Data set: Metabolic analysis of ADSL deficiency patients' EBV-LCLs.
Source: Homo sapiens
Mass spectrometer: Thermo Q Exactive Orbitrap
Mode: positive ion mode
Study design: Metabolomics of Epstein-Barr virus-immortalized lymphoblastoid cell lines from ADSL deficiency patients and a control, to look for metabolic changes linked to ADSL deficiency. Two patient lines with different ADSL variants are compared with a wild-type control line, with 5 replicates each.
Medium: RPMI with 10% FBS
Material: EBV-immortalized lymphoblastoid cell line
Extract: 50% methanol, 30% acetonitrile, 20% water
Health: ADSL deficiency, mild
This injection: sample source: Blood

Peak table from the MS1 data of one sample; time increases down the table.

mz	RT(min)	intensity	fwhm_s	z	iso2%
128.107	15.28	7.4e4	111	-	-
221.138	15.28	7.4e4	34	-	-
231.134	15.32	8.2e4	30	-	-
621.569	15.34	1.1e5	34	-	-
130.086	15.37	5.1e5	20	-	-
358.200	15.39	8.9e4	6	-	-
164.981	15.39	8.3e4	129	-	-
98.984	15.41	4.6e5	17	-	-
215.164	15.41	8.0e4	120	-	-
141.091	15.41	7.2e4	36	-	-
139.050	15.47	1.5e5	10	-	-
140.071	15.47	8.9e4	17	-	-
168.066	15.49	9.2e4	65	-	-
241.144	15.49	7.7e4	116	-	-
98.984	15.56	3.7e5	5	-	-
335.158	15.56	9.7e4	150	-	-
326.852	15.56	9.1e4	30	-	-
306.254	15.58	8.9e4	89	-	-
237.196	15.60	8.0e4	75	-	-
98.984	15.64	3.9e5	5	-	-
238.898	15.66	1.5e5	135	-	-
217.118	15.66	1.2e5	399	-	-
374.857	15.66	7.6e4	20	-	-
235.169	15.66	7.1e4	84	-	-
261.144	15.68	7.1e4	50	-	-
710.221	15.70	2.6e5	13	-	-
188.176	15.70	2.1e5	51	-	-
124.041	15.70	8.0e4	71	-	-
151.112	15.70	7.1e4	97	-	-
175.099	15.72	1.5e5	14	-	-
220.118	15.72	1.0e5	328	-	-
621.193	15.72	9.8e4	6	-	-
610.183	15.72	7.1e4	72	-	-
88.076	15.75	9.1e5	295	-	-
175.110	15.75	6.0e5	13	-	-
175.125	15.75	5.4e5	18	-	-
98.984	15.75	4.3e5	9	-	-
175.108	15.75	2.8e5	9	-	-
165.068	15.75	1.1e5	135	-	-
184.133	15.75	1.1e5	36	-	-
100.039	15.75	9.8e4	232	-	-
242.158	15.75	9.5e4	84	-	-
89.060	15.75	8.4e4	9	-	-
178.107	15.75	8.3e4	230	-	-
211.108	15.75	8.1e4	134	-	-
158.092	15.77	4.8e5	16	-	-
175.096	15.77	2.8e5	18	-	-
175.140	15.77	2.2e5	6	-	-
160.181	15.77	2.2e5	281	-	-
151.032	15.77	1.2e5	400	-	-
183.113	15.77	9.0e4	41	-	-
98.060	15.77	8.4e4	90	-	-
537.166	15.77	7.7e4	43	-	-
202.144	15.77	7.4e4	69	-	-
212.086	15.79	2.2e5	15	-	-
219.083	15.79	1.8e5	14	-	-
212.081	15.79	9.1e4	9	-	-
328.160	15.79	7.6e4	14	-	-
276.196	15.81	3.0e5	404	-	-
368.196	15.81	2.4e5	14	-	-
127.098	15.81	2.2e5	23	-	-
70.064	15.81	1.7e5	14	-	-
170.118	15.81	1.5e5	393	-	-
155.081	15.81	1.1e5	25	-	-
130.098	15.83	6.2e5	16	-	-
197.101	15.83	4.8e5	15	-	-
349.230	15.83	2.2e5	10	-	-
212.086	15.83	2.2e5	52	-	-
139.050	15.83	1.4e5	23	-	-
292.198	15.83	9.2e4	14	-	-
264.159	15.83	9.1e4	109	-	-
157.108	15.83	8.6e4	36	-	-
128.082	15.83	8.1e4	204	-	-
96.044	15.83	7.5e4	37	-	-
154.044	15.85	9.5e4	215	-	-
257.933	15.85	9.2e4	13	-	-
452.394	15.85	8.3e4	20	-	-
138.091	15.85	7.6e4	139	-	-
175.093	15.87	2.0e5	13	-	-
175.129	15.89	2.3e5	16	-	-
145.108	15.89	2.1e5	19	-	-
710.363	15.89	1.1e5	20	-	-
212.109	15.89	7.9e4	44	-	-
175.054	15.91	1.7e5	19	-	-
85.051	15.91	8.7e4	329	-	-
123.040	15.94	6.2e5	303	-	-
175.089	15.94	9.3e4	16	-	-
112.076	15.94	7.5e4	139	-	-
143.011	15.96	7.1e4	108	-	-
124.041	16.02	9.1e4	126	-	-
283.175	16.02	7.1e4	121	-	-
98.984	16.04	3.7e5	20	-	-
358.050	16.04	1.4e5	312	-	-
280.164	16.04	9.4e4	135	-	-
284.186	16.04	8.1e4	41	-	-
189.135	16.06	6.3e5	13	-	-
828.422	16.06	1.3e5	24	-	-
329.012	16.13	1.5e5	16	-	-
126.074	16.13	7.3e4	75	-	-
201.160	16.15	7.3e4	109	-	-
171.076	16.15	7.1e4	29	-	-
129.139	16.21	7.4e4	102	-	-
198.185	16.23	7.4e4	120	-	-
225.123	16.23	7.2e4	106	-	-
212.106	16.25	2.0e5	125	-	-
118.090	16.25	7.1e4	17	-	-
212.063	16.28	8.8e4	43	-	-
262.144	16.28	7.1e4	43	-	-
98.984	16.30	4.1e5	9	-	-
337.899	16.30	1.3e5	14	-	-
354.925	16.30	8.2e4	6	-	-
710.506	16.30	7.1e4	12	-	-
710.365	16.32	1.1e5	12	-	-
223.133	16.32	8.7e4	37	-	-
218.186	16.34	2.6e5	41	-	-
168.065	16.34	7.8e4	17	-	-
206.140	16.34	7.6e4	76	-	-
269.111	16.40	8.4e4	120	-	-
828.423	16.40	8.2e4	13	-	-
98.984	16.42	3.8e5	8	-	-
124.076	16.42	7.2e4	50	-	-
231.134	16.49	8.5e4	132	-	-
180.044	16.53	7.9e5	333	-	-
141.051	16.53	1.6e5	219	-	-
360.047	16.53	1.5e5	284	-	-
214.107	16.57	8.8e4	102	-	-
175.108	16.57	8.1e4	104	-	-
155.118	16.57	7.2e4	50	-	-
710.363	16.62	7.4e4	8	-	-
241.155	16.64	6.0e5	462	-	-
211.133	16.64	7.6e4	184	-	-
252.159	16.68	7.9e4	115	-	-
157.028	16.70	2.2e5	258	-	-
140.070	16.70	7.8e4	9	-	-
244.191	16.72	8.2e4	64	-	-
109.065	16.72	8.2e4	132	-	-
244.079	16.74	8.2e4	122	-	-
183.113	16.74	7.3e4	18	-	-
248.170	16.81	7.4e4	81	-	-
217.950	16.81	7.3e4	46	-	-
193.095	16.83	1.3e5	112	-	-
140.021	16.83	1.2e5	307	-	-
104.082	16.85	1.0e5	22	-	-
169.086	16.85	8.5e4	122	-	-
621.193	16.85	7.6e4	15	-	-
212.085	16.87	2.0e5	130	-	-
98.984	16.89	4.3e5	22	-	-
226.068	16.91	1.5e5	132	-	-
335.158	16.91	8.5e4	123	-	-
268.154	16.91	7.4e4	122	-	-
828.255	16.96	1.1e5	36	-	-
98.984	17.02	3.6e5	13	-	-
236.113	17.02	1.4e5	251	-	-
226.107	17.02	7.2e4	29	-	-
228.084	17.06	1.3e5	125	-	-
125.038	17.10	1.1e5	285	-	-
237.170	17.10	7.9e4	39	-	-
166.064	17.12	1.2e5	243	-	-
164.067	17.21	6.7e5	313	-	-
405.200	17.21	1.9e5	133	-	-
372.186	17.21	8.6e4	270	-	-
223.133	17.21	7.7e4	96	-	-
828.423	17.25	8.2e4	6	-	-
98.984	17.27	4.0e5	13	-	-
140.071	17.29	1.0e5	55	-	-
212.064	17.29	7.6e4	30	-	-
226.937	17.32	1.2e5	170	-	-
262.144	17.32	7.5e4	34	-	-
710.363	17.36	9.2e4	19	-	-
155.107	17.36	8.4e4	258	-	-
162.984	17.38	1.4e5	317	-	-
827.921	17.38	1.0e5	10	-	-
155.054	17.38	7.4e4	112	-	-
98.060	17.38	7.2e4	93	-	-
150.128	17.42	7.5e4	52	-	-
710.221	17.44	9.5e4	51	-	-
318.264	17.48	1.2e5	101	-	-
212.087	17.51	2.0e5	120	-	-
168.065	17.51	7.5e4	8	-	-
241.144	17.51	7.5e4	128	-	-
180.964	17.51	7.3e4	18	-	-
250.051	17.53	5.5e5	112	-	-
143.040	17.53	2.1e5	125	-	-
173.081	17.53	1.2e5	153	-	-
164.981	17.53	8.8e4	122	-	-
212.081	17.53	7.2e4	29	-	-
98.984	17.55	4.5e5	9	-	-
201.123	17.55	7.1e4	15	-	-
118.090	17.57	1.1e5	75	-	-
183.102	17.59	1.3e5	339	-	-
292.908	17.61	9.5e4	135	-	-
264.253	17.61	7.6e4	13	-	-
127.075	17.61	7.2e4	66	-	-
610.183	17.63	7.8e4	107	-	-
98.984	17.72	4.0e5	5	-	-
374.857	17.72	1.3e5	61	-	-
98.984	17.80	4.0e5	5	-	-
414.850	17.82	1.1e5	43	-	-
98.984	17.95	3.8e5	9	-	-
179.010	17.95	8.7e4	147	-	-
